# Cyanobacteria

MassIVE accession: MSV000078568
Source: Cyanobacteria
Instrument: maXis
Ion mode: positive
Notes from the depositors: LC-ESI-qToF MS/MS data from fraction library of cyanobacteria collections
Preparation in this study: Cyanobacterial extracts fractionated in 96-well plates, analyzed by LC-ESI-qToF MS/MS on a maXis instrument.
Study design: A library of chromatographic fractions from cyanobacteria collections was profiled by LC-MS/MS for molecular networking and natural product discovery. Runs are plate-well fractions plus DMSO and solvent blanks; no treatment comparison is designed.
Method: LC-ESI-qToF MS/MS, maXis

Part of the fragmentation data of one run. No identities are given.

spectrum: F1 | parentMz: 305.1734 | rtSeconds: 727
173.120 <32>
276.142 <28>
283.081 <27>
303.100 <27>
303.146 <100>
303.190 <34>

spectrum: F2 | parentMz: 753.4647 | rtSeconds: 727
94.064 <16>
226.952 <24>
227.954 <6>
331.146 <6>
362.937 <7>
419.750 <8>
458.308 <6>
619.915 <6>
675.892 <6>
683.430 <10>
685.436 <100>
686.440 <55>
687.433 <21>
709.370 <15>
710.383 <11>
711.385 <21>
712.382 <8>
732.792 <8>
738.447 <6>
750.542 <7>
751.519 <8>
751.571 <9>

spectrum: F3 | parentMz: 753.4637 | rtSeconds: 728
94.064 <6>
94.082 <4>
226.950 <9>
618.588 <4>
683.431 <5>
685.436 <100>
686.438 <25>
687.443 <13>
689.435 <4>
709.378 <7>
710.376 <6>
711.388 <8>
748.873 <5>
750.462 <6>
751.380 <5>

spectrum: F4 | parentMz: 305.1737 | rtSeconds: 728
129.985 <58>
188.913 <56>
214.763 <100>
257.980 <74>
303.105 <47>

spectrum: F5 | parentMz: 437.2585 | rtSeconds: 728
143.107 <60>
156.074 <60>
163.017 <66>
174.085 <70>
252.877 <60>
288.931 <75>
300.966 <60>
302.189 <52>
313.154 <64>
320.858 <66>
320.897 <63>
371.159 <100>
391.354 <54>
429.764 <57>
434.266 <46>
435.177 <52>
435.302 <52>

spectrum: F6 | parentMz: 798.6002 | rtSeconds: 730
121.085 <13>
134.078 <8>
136.111 <100>
137.109 <14>
138.100 <11>
158.961 <8>
165.131 <9>
173.110 <8>
226.948 <22>
289.168 <7>
362.929 <8>
394.953 <9>
400.913 <8>
430.918 <8>
463.268 <9>
463.768 <14>
498.908 <8>
634.878 <7>
685.432 <12>
685.480 <8>
686.435 <8>
796.704 <10>

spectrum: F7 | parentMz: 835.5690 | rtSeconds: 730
158.962 <15>
171.151 <9>
173.076 <100>
174.079 <16>
175.124 <9>
176.121 <12>
178.166 <9>
226.950 <100>
240.117 <10>
362.029 <10>
362.923 <47>
430.913 <28>
498.895 <15>
499.275 <9>
566.890 <45>
597.193 <11>
631.466 <25>
633.452 <11>
634.884 <31>
686.433 <12>
702.866 <16>
833.566 <12>

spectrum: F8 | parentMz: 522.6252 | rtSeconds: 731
216.945 <69>
240.154 <50>
252.874 <66>
254.280 <64>
277.182 <45>
282.318 <51>
284.906 <45>
320.868 <46>
375.412 <57>
381.421 <46>
388.847 <50>
423.191 <48>
480.513 <100>
481.505 <49>
483.354 <51>
486.286 <64>
497.360 <61>
502.482 <45>
503.310 <62>
519.321 <99>
520.473 <52>
520.599 <78>

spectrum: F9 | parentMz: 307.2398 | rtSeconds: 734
150.029 <8>
159.142 <12>
166.032 <10>
166.972 <8>
200.966 <10>
213.127 <7>
221.145 <6>
248.212 <8>
274.065 <8>
305.157 <100>
305.238 <6>

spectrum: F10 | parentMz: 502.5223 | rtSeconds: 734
122.098 <29>
158.972 <73>
165.010 <28>
182.891 <31>
213.072 <30>
226.950 <100>
227.952 <80>
252.873 <36>
275.157 <27>
280.248 <32>
320.863 <29>
336.221 <34>
367.094 <36>
381.187 <28>
431.906 <35>
437.244 <29>
464.275 <31>
464.502 <27>
466.177 <42>
499.368 <26>
500.338 <36>
500.521 <52>

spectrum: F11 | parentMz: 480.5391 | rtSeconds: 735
144.073 <68>
146.123 <68>
228.231 <64>
254.243 <65>
256.090 <64>
256.260 <85>
257.265 <83>
262.132 <70>
284.288 <100>
285.295 <59>
293.181 <64>
330.844 <65>
341.213 <61>
343.129 <97>
409.384 <71>
439.296 <59>
440.691 <68>
441.306 <77>
444.942 <58>
460.696 <62>
477.216 <61>
477.311 <61>

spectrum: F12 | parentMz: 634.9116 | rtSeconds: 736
147.077 <9>
158.963 <51>
159.969 <8>
226.952 <100>
243.170 <10>
265.960 <11>
268.303 <8>
282.325 <9>
294.937 <10>
362.925 <58>
363.926 <18>
430.914 <55>
432.935 <8>
494.565 <11>
498.898 <18>
533.548 <8>
566.917 <8>
599.402 <8>
631.405 <10>
631.462 <18>
632.445 <11>
632.480 <21>

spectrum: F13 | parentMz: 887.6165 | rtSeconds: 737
226.950 <40>
265.956 <12>
362.927 <26>
430.912 <18>
466.527 <13>
495.567 <14>
503.232 <12>
531.235 <18>
548.231 <17>
549.248 <32>
550.260 <10>
559.242 <10>
591.256 <53>
592.261 <13>
608.254 <27>
609.269 <100>
610.271 <57>
702.841 <11>
850.777 <10>
869.567 <11>
883.783 <10>
885.367 <10>

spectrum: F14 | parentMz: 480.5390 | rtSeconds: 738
107.081 <33>
116.109 <30>
174.939 <34>
209.041 <39>
218.080 <34>
226.949 <52>
228.227 <73>
256.262 <100>
257.262 <34>
268.120 <31>
305.706 <32>
312.255 <32>
351.129 <37>
414.263 <52>
441.302 <61>
442.301 <33>
463.279 <37>
477.347 <36>
477.398 <46>
477.772 <32>
478.473 <44>
478.518 <35>

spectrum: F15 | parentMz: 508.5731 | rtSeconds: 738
135.001 <45>
137.130 <53>
149.019 <48>
237.106 <40>
256.257 <100>
283.181 <46>
284.289 <45>
293.215 <39>
300.047 <43>
309.336 <40>
317.656 <40>
332.156 <40>
340.357 <58>
421.202 <40>
437.217 <71>
438.244 <88>
465.359 <44>
504.830 <40>
505.196 <41>
506.333 <63>
506.522 <64>
506.572 <42>

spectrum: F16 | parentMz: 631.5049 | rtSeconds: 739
150.126 <12>
158.963 <37>
193.093 <9>
226.950 <67>
262.877 <10>
269.132 <9>
281.175 <13>
294.940 <14>
295.944 <13>
322.992 <11>
361.229 <10>
362.925 <100>
363.931 <9>
364.893 <12>
430.911 <82>
498.894 <33>
498.966 <10>
510.561 <10>
627.403 <12>
628.417 <12>
628.588 <10>
629.373 <22>

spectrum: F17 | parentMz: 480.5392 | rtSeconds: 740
160.092 <40>
209.044 <71>
226.949 <53>
242.286 <41>
256.262 <100>
268.287 <47>
284.291 <45>
293.164 <50>
338.227 <41>
340.357 <39>
347.002 <38>
355.105 <39>
411.154 <59>
411.243 <45>
413.223 <39>
429.160 <45>
433.124 <46>
441.295 <76>
446.778 <41>
467.169 <39>
478.213 <43>
478.351 <44>

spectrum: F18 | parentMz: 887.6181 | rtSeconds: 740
113.864 <12>
158.965 <17>
226.953 <32>
325.060 <21>
430.916 <13>
531.238 <21>
532.235 <29>
537.252 <12>
548.243 <14>
549.249 <59>
550.252 <22>
559.232 <27>
560.241 <15>
591.263 <81>
592.260 <46>
593.268 <13>
608.262 <30>
609.265 <100>
610.272 <30>
611.284 <16>
869.549 <17>
885.712 <25>

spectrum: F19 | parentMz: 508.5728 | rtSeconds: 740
102.091 <42>
125.136 <38>
188.068 <33>
247.127 <33>
252.273 <33>
256.264 <100>
256.297 <34>
284.291 <69>
285.291 <52>
302.978 <31>
347.673 <29>
371.166 <48>
438.333 <34>
439.234 <30>
441.217 <34>
441.298 <29>
467.780 <30>
472.757 <42>
491.526 <33>
505.846 <40>
506.522 <38>
506.560 <48>

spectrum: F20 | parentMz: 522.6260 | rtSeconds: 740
93.887 <16>
111.120 <13>
184.886 <20>
186.885 <13>
222.155 <12>
226.948 <14>
254.030 <14>
271.314 <18>
282.311 <13>
320.009 <12>
322.342 <15>
322.874 <12>
399.442 <13>
455.303 <13>
456.953 <13>
480.456 <12>
480.508 <100>
481.519 <30>
489.789 <13>
519.183 <14>
519.822 <15>
520.578 <36>

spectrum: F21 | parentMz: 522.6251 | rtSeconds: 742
184.891 <9>
228.240 <10>
240.271 <9>
256.263 <9>
265.959 <10>
297.289 <9>
297.691 <13>
320.861 <9>
384.947 <9>
384.990 <10>
437.264 <15>
464.516 <9>
480.511 <100>
480.579 <9>
481.511 <39>
481.575 <10>
485.312 <15>
486.295 <11>
492.569 <11>
518.173 <9>
519.354 <9>
520.572 <19>

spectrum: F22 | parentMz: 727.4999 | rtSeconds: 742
226.947 <22>
235.177 <10>
243.935 <10>
320.958 <9>
325.057 <9>
369.394 <9>
405.841 <10>
422.868 <9>
430.913 <13>
456.848 <9>
459.212 <9>
475.362 <13>
583.888 <9>
632.871 <8>
640.263 <11>
671.362 <9>
685.430 <100>
686.103 <11>
686.438 <51>
687.448 <33>
723.483 <9>
725.421 <18>

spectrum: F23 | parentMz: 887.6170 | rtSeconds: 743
226.950 <18>
362.927 <21>
430.917 <16>
459.208 <12>
467.536 <11>
494.563 <14>
503.236 <14>
531.245 <32>
535.240 <15>
548.245 <18>
549.254 <43>
550.255 <13>
559.234 <20>
560.225 <17>
591.261 <100>
592.270 <46>
593.267 <12>
608.262 <36>
609.271 <49>
610.273 <16>
611.272 <23>
870.562 <9>

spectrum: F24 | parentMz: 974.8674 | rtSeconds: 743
158.961 <28>
159.967 <11>
226.951 <100>
237.208 <9>
254.082 <12>
362.928 <31>
430.915 <40>
466.531 <16>
467.554 <10>
494.565 <35>
495.570 <22>
498.900 <29>
631.258 <10>
632.466 <14>
651.675 <10>
702.869 <11>
703.861 <9>
704.883 <11>
770.857 <19>
787.345 <10>
838.834 <19>
906.818 <11>

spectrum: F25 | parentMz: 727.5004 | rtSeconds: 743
158.966 <18>
227.951 <7>
243.941 <9>
264.261 <7>
279.200 <7>
311.287 <7>
316.191 <7>
345.019 <8>
420.886 <8>
422.889 <8>
441.290 <9>
441.319 <10>
494.554 <8>
592.815 <13>
658.370 <8>
681.352 <8>
685.437 <100>
686.444 <35>
687.452 <11>
719.404 <7>
724.517 <8>
725.490 <11>

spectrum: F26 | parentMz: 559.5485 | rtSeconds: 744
149.005 <43>
216.916 <46>
221.972 <41>
226.947 <100>
228.947 <44>
245.932 <45>
284.919 <47>
288.150 <42>
319.943 <42>
326.891 <45>
328.858 <46>
362.918 <62>
372.257 <41>
421.887 <42>
430.920 <41>
449.168 <42>
470.209 <41>
481.257 <47>
513.373 <51>
556.863 <43>
557.098 <44>
557.445 <61>

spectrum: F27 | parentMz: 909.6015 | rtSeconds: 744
158.964 <21>
226.951 <100>
362.923 <14>
364.929 <12>
494.559 <17>
498.902 <17>
537.232 <42>
555.234 <34>
557.231 <13>
581.214 <16>
582.229 <15>
588.270 <29>
599.212 <11>
599.243 <11>
631.250 <78>
632.258 <27>
634.872 <16>
702.873 <15>
770.847 <23>
838.843 <22>
905.564 <16>
906.822 <13>

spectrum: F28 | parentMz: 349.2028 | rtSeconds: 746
267.045 <51>
305.246 <43>
307.273 <73>
347.121 <61>
347.196 <37>
347.260 <100>

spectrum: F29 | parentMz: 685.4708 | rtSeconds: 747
125.105 <10>
158.963 <18>
226.950 <18>
265.955 <9>
269.075 <8>
339.335 <10>
340.958 <9>
353.096 <19>
357.113 <9>
370.356 <8>
382.111 <9>
399.166 <8>
399.194 <8>
404.921 <8>
494.578 <12>
545.845 <8>
574.492 <9>
574.974 <8>
605.586 <8>
652.398 <11>
682.391 <9>
683.436 <100>

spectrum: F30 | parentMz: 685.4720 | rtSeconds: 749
132.984 <21>
158.962 <35>
177.164 <21>
221.975 <21>
226.952 <44>
265.950 <19>
293.169 <21>
297.273 <19>
322.086 <21>
359.207 <21>
362.928 <20>
379.915 <19>
399.174 <18>
420.821 <18>
430.911 <21>
447.892 <24>
503.135 <20>
617.865 <20>
662.446 <21>
672.075 <21>
683.434 <100>
683.610 <22>

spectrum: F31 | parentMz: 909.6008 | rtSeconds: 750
158.963 <24>
226.947 <100>
294.946 <13>
362.927 <26>
430.914 <18>
466.545 <16>
494.565 <20>
511.250 <12>
537.227 <35>
555.235 <26>
556.229 <14>
566.876 <16>
581.214 <25>
582.216 <16>
587.267 <14>
613.240 <24>
631.240 <59>
632.257 <27>
634.872 <30>
702.857 <44>
703.861 <14>
770.849 <25>

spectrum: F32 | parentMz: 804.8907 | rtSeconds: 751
114.858 <9>
146.113 <9>
158.962 <22>
174.831 <9>
226.951 <100>
227.954 <14>
270.990 <10>
273.219 <9>
294.934 <12>
342.276 <9>
362.922 <24>
362.968 <9>
418.919 <9>
430.913 <20>
431.924 <10>
466.525 <9>
494.894 <10>
498.910 <12>
566.884 <16>
702.865 <11>
770.838 <10>
801.738 <9>
